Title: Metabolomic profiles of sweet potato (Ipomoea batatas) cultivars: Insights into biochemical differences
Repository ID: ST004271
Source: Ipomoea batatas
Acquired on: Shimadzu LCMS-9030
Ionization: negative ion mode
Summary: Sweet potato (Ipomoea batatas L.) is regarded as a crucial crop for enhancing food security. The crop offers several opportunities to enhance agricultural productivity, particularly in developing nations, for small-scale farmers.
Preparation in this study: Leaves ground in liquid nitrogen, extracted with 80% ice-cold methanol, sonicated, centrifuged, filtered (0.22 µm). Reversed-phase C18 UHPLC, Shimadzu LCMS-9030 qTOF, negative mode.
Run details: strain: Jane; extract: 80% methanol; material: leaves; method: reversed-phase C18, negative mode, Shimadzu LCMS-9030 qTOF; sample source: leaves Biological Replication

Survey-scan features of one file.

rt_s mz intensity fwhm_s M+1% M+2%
240 691.1321 1.3e3 9 - -
240 548.2253 1.2e3 2 - -
240 678.2835 1.2e3 2 - -
240 560.1454 1.2e3 10 - -
240 707.2657 1.1e3 4 - -
240 516.2447 3.3e3 2 - -
240 435.2241 2.3e3 8 - -
240 515.0231 1.4e3 3 - -
240 693.1025 1.2e3 7 - -
240 516.7176 1.1e3 5 - -
240 781.2031 2.9e3 4 40 -
240 516.2774 2.2e3 3 - -
240 516.7296 2.1e3 2 - -
240 529.0995 1.3e3 17 - -
240 629.1916 1.3e3 7 - -
240 516.3601 1.2e3 2 - -
241 699.1346 1.5e3 5 - -
241 695.2912 1.5e3 5 - -
241 447.1707 1.5e3 2 - -
241 552.2132 1.2e3 3 - -
241 548.1505 1.0e3 10 - -
241 513.1048 3.7e3 17 - -
241 709.1781 3.4e3 15 48 -
241 680.2657 2.5e3 7 - -
241 457.1723 1.8e3 6 - -
241 343.1524 1.6e3 1 - -
241 349.1507 1.5e3 4 - -
241 643.2052 1.2e3 5 - -
241 505.2091 1.2e3 4 - -
241 861.2390 1.1e3 5 - -
241 611.1781 3.8e3 8 36 -
241 493.1490 2.4e3 6 - -
241 592.1393 2.0e3 5 - -
241 515.0081 1.7e3 3 - -
241 343.1467 1.7e3 3 - -
241 539.1092 1.3e3 6 - -
241 855.1897 1.3e3 7 - -
241 963.2947 1.2e3 4 - -
241 338.0727 1.1e3 6 - -
241 439.1615 3.9e3 6 31 -
241 515.8530 1.9e3 3 - -
241 511.1748 1.9e3 4 - -
241 678.2964 1.8e3 3 - -
241 641.2253 1.5e3 5 - -
241 516.6151 1.5e3 3 - -
241 573.1655 1.4e3 8 - -
241 553.2303 1.3e3 6 - -
241 631.2056 1.3e3 6 - -
241 498.3387 1.1e3 4 - -
242 553.1939 2.0e3 13 - -
242 757.1212 1.8e3 6 46 -
242 502.2664 1.5e3 4 - -
242 701.1325 1.3e3 7 - -
242 515.0368 1.2e3 3 - -
242 597.2212 3.4e3 7 - -
242 519.1463 3.2e3 7 - -
242 449.1828 2.3e3 3 39 -
242 647.1425 1.2e3 6 - -
242 193.1478 1.2e3 5 - -
242 705.1467 1.1e3 10 - -
242 497.3351 3.8e3 4 - -
242 538.1059 2.8e3 13 - -
242 537.2082 2.1e3 7 - -
242 431.1366 1.9e3 5 - -
242 512.0969 1.0e3 11 - -
242 309.1013 2.1e3 5 - -
242 501.2350 2.0e3 18 - -
242 551.2695 1.5e3 4 - -
242 513.2018 1.1e3 8 - -
242 684.2561 1.1e3 4 - -
242 519.2458 2.9e3 6 - -
242 597.3880 2.5e3 4 - -
242 317.0703 2.2e3 5 - -
242 708.1662 2.0e3 12 - -
242 475.2557 1.8e3 6 - -
242 515.7716 1.6e3 2 - -
242 515.4804 1.2e3 3 - -
242 598.2236 1.2e3 8 - -
243 550.2448 3.1e3 3 - -
243 520.2454 1.6e3 2 - -
243 329.1140 1.5e3 4 - -
243 833.1982 1.5e3 4 - -
243 191.0194 1.3e3 12 - -
243 563.1780 1.1e3 5 - -
243 651.2314 1.1e3 3 - -
243 331.1230 1.0e3 4 - -
243 578.1979 3.0e3 5 - -
243 477.2349 2.5e3 11 26 -
243 515.3633 2.2e3 2 35 -
243 677.2840 1.9e3 2 - -
243 353.0128 1.5e3 3 - -
243 707.2001 2.3e3 4 46 -
243 595.2105 1.8e3 6 55 -
243 857.1957 1.3e3 8 - -
243 645.2179 1.2e3 6 - -
243 805.2444 1.1e3 4 - -
244 609.2204 2.6e3 7 - -
244 513.2236 2.1e3 4 - -
244 520.2390 1.8e3 2 - -
244 515.8168 1.7e3 1 - -
244 807.2572 1.3e3 4 - -
244 291.1274 1.1e3 4 - -
244 543.1731 3.6e3 5 31 -
244 587.2353 1.9e3 4 - -
244 397.1509 1.6e3 9 - -
244 521.1695 1.5e3 6 - -
244 343.1409 1.3e3 4 - -
244 571.1769 1.2e3 12 - -
244 634.2235 1.1e3 14 - -
244 847.2539 1.1e3 3 - -
244 372.1385 1.1e3 5 - -
244 619.1697 1.1e3 6 - -
244 539.2246 2.9e3 5 45 -
244 445.2452 1.6e3 5 37 -
244 527.2139 1.4e3 9 - -
244 451.1626 4.1e3 7 33 -
244 430.1551 2.5e3 3 - -
244 615.2156 1.5e3 9 - -
244 502.2358 1.2e3 6 - -
244 903.4470 1.2e3 5 - -
244 637.3089 1.2e3 5 - -
244 473.2047 1.0e3 6 - -
244 643.2140 1.0e3 3 - -
245 516.2507 3.1e3 3 - -
245 652.2174 2.1e3 4 67 -
245 229.1445 1.7e3 4 - -
245 419.2293 3.5e3 5 - -
245 636.2392 3.4e3 6 - -
245 445.1884 3.4e3 5 26 -
245 561.1261 2.3e3 4 35 -
245 625.2393 1.9e3 8 - -
245 566.2131 1.8e3 8 - -
245 541.2287 1.5e3 3 - -
245 927.2604 1.2e3 7 - -
245 633.2199 2.5e3 15 - -
245 441.1768 1.8e3 9 30 -
245 869.2143 1.5e3 14 - -
245 385.1514 1.5e3 8 - -
245 585.1844 1.2e3 5 - -
245 589.2471 3.3e3 6 34 -
245 413.1133 2.7e3 4 - -
245 737.1736 2.6e3 5 - -
245 437.1457 2.3e3 4 - -
245 523.1830 1.6e3 6 - -
245 516.2794 1.1e3 2 - -
245 433.2445 1.3e3 8 - -
245 465.1974 1.2e3 4 - -
246 915.3870 1.9e3 4 57 -
246 459.1307 1.8e3 5 - -
246 534.1706 1.7e3 6 - -
246 871.3606 1.7e3 5 41 -
246 607.2979 1.6e3 12 - -
246 913.3716 1.5e3 4 - -
246 594.2728 1.4e3 1 - -
246 507.1522 1.1e3 5 - -
246 949.2403 1.1e3 5 58 -
246 451.0866 1.1e3 3 - -
246 525.1993 1.1e3 13 - -
246 411.1318 1.1e3 10 - -
246 547.1884 1.6e3 9 - -
246 551.1812 1.5e3 4 - -
246 825.2752 1.4e3 3 - -
246 779.3131 1.2e3 2 - -
246 501.1409 3.8e3 6 38 -
246 457.2088 2.1e3 5 - -
246 367.1406 1.9e3 5 - -
246 767.2135 1.5e3 5 - -
246 415.1568 1.2e3 6 - -
246 738.1784 1.1e3 5 - -
246 845.2501 2.0e3 4 52 -
246 545.1872 1.8e3 1 - -
246 509.1054 1.8e3 5 - -
246 435.1281 1.5e3 5 - -
246 359.1625 1.5e3 4 - -
246 637.2933 1.3e3 1 - -
246 546.2644 1.3e3 4 - -
246 945.2521 1.2e3 3 - -
246 289.0744 1.1e3 5 - -
246 701.2119 1.1e3 2 - -
247 547.2386 2.8e3 2 - -
247 555.2100 2.0e3 7 34 -
247 430.1794 1.6e3 10 - -
247 289.1110 1.6e3 7 - -
247 511.1835 1.3e3 6 - -
247 936.4424 1.2e3 4 - -
247 623.1430 1.1e3 5 - -
247 462.2433 3.0e3 16 - -
247 592.2579 2.7e3 6 - -
247 565.1950 2.2e3 8 - -
247 391.2707 2.0e3 6 - -
247 418.2172 1.5e3 6 - -
247 677.2838 1.4e3 2 - -
247 519.1891 2.7e3 6 41 -
247 753.2051 1.4e3 5 - -
247 847.3086 1.4e3 3 55 -
247 524.2033 1.4e3 3 - -
247 547.2765 1.4e3 6 - -
247 619.2774 1.1e3 2 - -
247 163.0762 1.1e3 4 - -
247 625.1584 2.4e3 6 42 -
